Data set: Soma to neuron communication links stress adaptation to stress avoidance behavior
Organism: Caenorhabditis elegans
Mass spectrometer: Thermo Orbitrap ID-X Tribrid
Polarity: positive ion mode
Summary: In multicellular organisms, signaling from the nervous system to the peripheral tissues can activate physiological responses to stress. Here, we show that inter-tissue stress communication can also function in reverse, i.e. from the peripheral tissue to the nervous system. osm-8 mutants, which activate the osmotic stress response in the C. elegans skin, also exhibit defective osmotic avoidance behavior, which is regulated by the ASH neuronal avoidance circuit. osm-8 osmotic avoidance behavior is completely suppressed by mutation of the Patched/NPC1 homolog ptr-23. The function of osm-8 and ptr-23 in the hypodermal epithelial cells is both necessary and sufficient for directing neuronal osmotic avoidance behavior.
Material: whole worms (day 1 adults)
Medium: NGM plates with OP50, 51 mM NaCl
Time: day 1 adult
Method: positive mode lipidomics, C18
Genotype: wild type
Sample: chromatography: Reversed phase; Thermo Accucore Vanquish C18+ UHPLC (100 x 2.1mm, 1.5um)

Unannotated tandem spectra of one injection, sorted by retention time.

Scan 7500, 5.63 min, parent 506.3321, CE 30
113.0591 24
88.1118 100

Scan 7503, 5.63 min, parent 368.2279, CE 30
265.2452 84
226.2453 81
88.1125 100
75.9445 85

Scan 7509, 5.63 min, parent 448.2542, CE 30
254.4042 12
99.0441 15
88.1118 100
84.8163 11

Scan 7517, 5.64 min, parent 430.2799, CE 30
149.8195 22
88.1122 83
77.9280 25
60.0808 100

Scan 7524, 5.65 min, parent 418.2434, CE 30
361.1367 35
338.6710 35
310.1486 44
276.0954 35
88.1119 100
81.0207 35
74.0965 44

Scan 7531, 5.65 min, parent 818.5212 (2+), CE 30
1436.9119 7
1435.9102 18
802.0433 15
801.5366 42
801.0345 100
800.5355 28
650.4400 9
367.2603 10
285.1833 10
216.1233 13
202.1073 13
184.1692 19
184.0733 52
166.1590 27

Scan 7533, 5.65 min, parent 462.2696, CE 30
102.1272 58
99.0438 46
88.1121 100
59.0606 46

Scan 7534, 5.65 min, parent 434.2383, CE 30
175.4265 34
147.3072 35
88.1121 100

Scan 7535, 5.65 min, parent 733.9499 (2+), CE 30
1266.7629 20
1265.7678 22
850.5390 9
768.4686 9
716.9643 16
716.4636 86
715.9610 100
567.3604 9
508.3546 11
499.3040 10
367.2616 11
216.1231 55
202.1072 11
166.1589 34

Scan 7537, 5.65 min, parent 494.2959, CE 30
472.1785 50
340.3597 54
322.3477 100
191.0551 44
188.8184 49
128.9988 43
102.1279 62
99.0437 47
59.0606 53

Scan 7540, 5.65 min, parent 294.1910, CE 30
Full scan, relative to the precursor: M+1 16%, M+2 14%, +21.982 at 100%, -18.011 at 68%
245.2810 90
244.2232 90
193.1863 89
87.2127 100
78.8344 94
54.7599 87

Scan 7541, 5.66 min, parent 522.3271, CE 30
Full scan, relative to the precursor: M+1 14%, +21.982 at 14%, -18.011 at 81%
426.3765 93
274.6264 100
258.2703 93
104.6488 82

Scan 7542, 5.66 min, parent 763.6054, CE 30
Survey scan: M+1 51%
393.2993 22
190.2110 10
184.0734 100
91.1442 9

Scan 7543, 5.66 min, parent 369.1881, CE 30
312.2324 80
267.3362 80
209.0782 100

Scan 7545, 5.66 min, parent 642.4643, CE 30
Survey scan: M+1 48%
642.4677 100
542.3768 49
502.3453 24
401.4196 16
320.2921 17
125.8621 15

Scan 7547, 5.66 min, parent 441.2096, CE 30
292.7867 88
215.9309 96
122.7239 90
85.6570 80
73.8318 89
65.7850 83
51.3064 100

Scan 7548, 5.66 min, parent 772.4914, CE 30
218.4850 6
184.0731 100
149.2229 8
119.0855 12

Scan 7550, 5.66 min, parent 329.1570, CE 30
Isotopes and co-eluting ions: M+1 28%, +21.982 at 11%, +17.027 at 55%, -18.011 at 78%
329.1595 100
239.1811 56
182.8962 66
59.0604 75

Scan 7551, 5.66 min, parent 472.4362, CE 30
229.6078 26
216.4662 33
130.3731 28
102.1277 98
88.1121 100
84.3178 35
75.4553 27
60.8233 31
59.0603 49

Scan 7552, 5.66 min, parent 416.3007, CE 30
129.0547 81
123.8344 34
88.1118 100
74.0963 43
59.0604 61

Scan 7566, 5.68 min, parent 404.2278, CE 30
169.0851 26
141.0902 29
97.0645 28
88.1120 100

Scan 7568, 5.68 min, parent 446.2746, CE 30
158.1226 23
102.1275 33
98.1094 19
88.1117 100

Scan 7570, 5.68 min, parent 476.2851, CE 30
173.1781 36
123.1408 38
97.0648 35
95.0852 41
88.1121 100
58.9368 39

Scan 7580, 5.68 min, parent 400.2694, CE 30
168.5242 27
108.7194 28
102.1272 64
88.1122 100
55.1246 26

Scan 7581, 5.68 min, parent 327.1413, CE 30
236.7138 80
127.0763 100
123.0807 85
71.3804 96
62.3792 86

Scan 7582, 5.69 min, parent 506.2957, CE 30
268.0959 32
99.0438 28
97.0646 30
88.1119 100
59.0604 33

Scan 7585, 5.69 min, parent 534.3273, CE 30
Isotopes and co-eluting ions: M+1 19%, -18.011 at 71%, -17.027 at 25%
187.0149 70
160.1885 72
123.0808 80
59.0605 100

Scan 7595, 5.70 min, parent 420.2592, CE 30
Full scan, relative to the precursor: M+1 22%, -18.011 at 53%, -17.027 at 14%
254.9014 90
195.9564 81
88.1113 89
59.0603 100

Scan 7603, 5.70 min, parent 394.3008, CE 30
212.0143 77
195.1228 96
106.9383 60
88.1121 100

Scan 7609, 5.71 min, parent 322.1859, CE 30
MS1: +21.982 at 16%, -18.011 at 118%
306.4375 78
304.5356 83
94.7197 90
83.6936 100
59.6502 82
54.1067 80

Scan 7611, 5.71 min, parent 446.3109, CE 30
281.1422 31
224.0627 28
215.0751 27
172.0826 31
88.1119 100
74.0964 36
59.0604 31

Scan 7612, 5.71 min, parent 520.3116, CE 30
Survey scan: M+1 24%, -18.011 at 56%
168.0896 43
102.1274 54
88.1119 100
59.0603 90

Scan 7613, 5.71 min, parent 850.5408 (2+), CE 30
916.9972 14
850.5437 66
810.5099 24
810.0103 35
809.5099 38
687.8914 12
460.2330 15
340.3373 11
319.5776 13
285.1801 12
269.3639 12
234.8753 11
202.1075 24
184.0731 100

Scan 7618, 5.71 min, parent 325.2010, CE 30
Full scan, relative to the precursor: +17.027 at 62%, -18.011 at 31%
138.0924 87
126.1412 100
121.1008 99

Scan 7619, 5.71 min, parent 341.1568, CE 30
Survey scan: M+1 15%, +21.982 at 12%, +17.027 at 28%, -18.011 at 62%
341.1551 100
272.0580 49
269.5803 55
203.0305 49
144.4481 54
122.5555 45
65.4368 58

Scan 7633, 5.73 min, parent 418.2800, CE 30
227.6887 31
227.1239 35
157.6982 30
155.2109 36
127.9052 31
88.1119 100

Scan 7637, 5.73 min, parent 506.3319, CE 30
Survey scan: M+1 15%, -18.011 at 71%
488.1089 33
236.1109 31
113.0604 34
97.0644 41
88.1121 100
84.9357 32

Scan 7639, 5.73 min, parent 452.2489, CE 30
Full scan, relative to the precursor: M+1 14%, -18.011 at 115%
328.0142 95
88.1114 100

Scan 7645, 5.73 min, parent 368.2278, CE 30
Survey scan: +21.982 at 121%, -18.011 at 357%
331.3259 91
305.7741 100
67.2309 90
65.1995 89
51.8562 88

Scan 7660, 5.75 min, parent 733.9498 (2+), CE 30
1266.7731 16
1265.7738 28
716.9619 34
716.4638 78
715.9609 100
609.3998 11
608.9035 12
508.3532 11
467.3116 17
298.2023 12
285.1833 11
284.1857 11
216.1236 21
166.1590 34

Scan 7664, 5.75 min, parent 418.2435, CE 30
156.0786 28
97.0648 42
88.1119 100
59.0600 27

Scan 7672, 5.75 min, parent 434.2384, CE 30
373.9026 28
126.8822 33
123.0798 28
97.0653 44
88.1119 100
56.0102 27

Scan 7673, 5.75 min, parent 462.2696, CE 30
391.3082 29
223.9523 32
169.0865 36
102.1278 66
99.0438 47
88.1120 100

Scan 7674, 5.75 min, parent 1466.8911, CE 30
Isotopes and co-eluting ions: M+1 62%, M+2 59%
1431.9126 26
1430.9225 100
785.3581 9
455.9997 10
166.1591 32

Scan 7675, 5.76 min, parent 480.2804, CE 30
392.1725 28
176.7277 38
168.2597 28
163.2645 32
101.9892 32
88.1119 100

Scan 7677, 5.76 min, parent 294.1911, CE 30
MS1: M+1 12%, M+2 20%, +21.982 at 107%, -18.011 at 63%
174.3513 100
65.1188 95
55.0556 100

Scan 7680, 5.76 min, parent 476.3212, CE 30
398.1962 43
338.2789 44
252.8522 43
101.8582 57
88.1120 100
59.0604 69

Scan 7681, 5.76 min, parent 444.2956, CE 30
416.7940 38
214.1044 37
116.5037 36
115.4394 35
88.1121 100

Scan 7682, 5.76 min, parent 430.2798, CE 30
219.6953 26
159.5792 28
122.7807 26
103.0734 31
98.7935 31
88.1120 100
74.2156 27

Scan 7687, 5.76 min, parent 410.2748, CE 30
133.9645 79
104.9440 83
101.0593 89
88.1127 100

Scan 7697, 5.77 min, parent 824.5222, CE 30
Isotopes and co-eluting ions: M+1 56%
185.0764 2
184.0733 100
124.9996 2

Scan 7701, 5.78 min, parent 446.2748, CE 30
102.1274 22
88.1119 100
77.0350 14
59.0604 16

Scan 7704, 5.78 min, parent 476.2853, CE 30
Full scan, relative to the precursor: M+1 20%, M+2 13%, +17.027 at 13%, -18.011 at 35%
426.4484 84
141.5737 87
102.1272 100
64.4736 82
59.0603 81

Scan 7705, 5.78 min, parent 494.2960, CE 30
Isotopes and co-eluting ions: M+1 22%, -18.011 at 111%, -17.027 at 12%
431.1260 71
262.3434 79
221.4412 73
103.2340 72
88.1124 100
77.2839 79
67.7417 93

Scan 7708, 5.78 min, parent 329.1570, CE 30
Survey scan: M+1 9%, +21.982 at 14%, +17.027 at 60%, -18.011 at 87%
329.1602 100
123.0411 85
96.9786 71
77.9660 79
70.0791 76
59.0605 69

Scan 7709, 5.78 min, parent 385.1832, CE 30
137.0581 54
123.0410 61
101.8500 51
92.0958 44
88.1119 100
59.0602 51

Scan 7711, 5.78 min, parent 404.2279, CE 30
245.9691 23
97.0648 25
88.1120 100
80.7556 28
66.8470 25

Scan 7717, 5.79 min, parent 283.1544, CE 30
123.0805 100

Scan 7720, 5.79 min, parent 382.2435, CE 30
154.1875 100
66.2778 95
62.3113 91

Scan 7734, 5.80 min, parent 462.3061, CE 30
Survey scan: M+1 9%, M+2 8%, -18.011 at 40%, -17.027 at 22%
395.1461 31
102.1278 59
97.0638 35
88.1121 100
59.0602 40
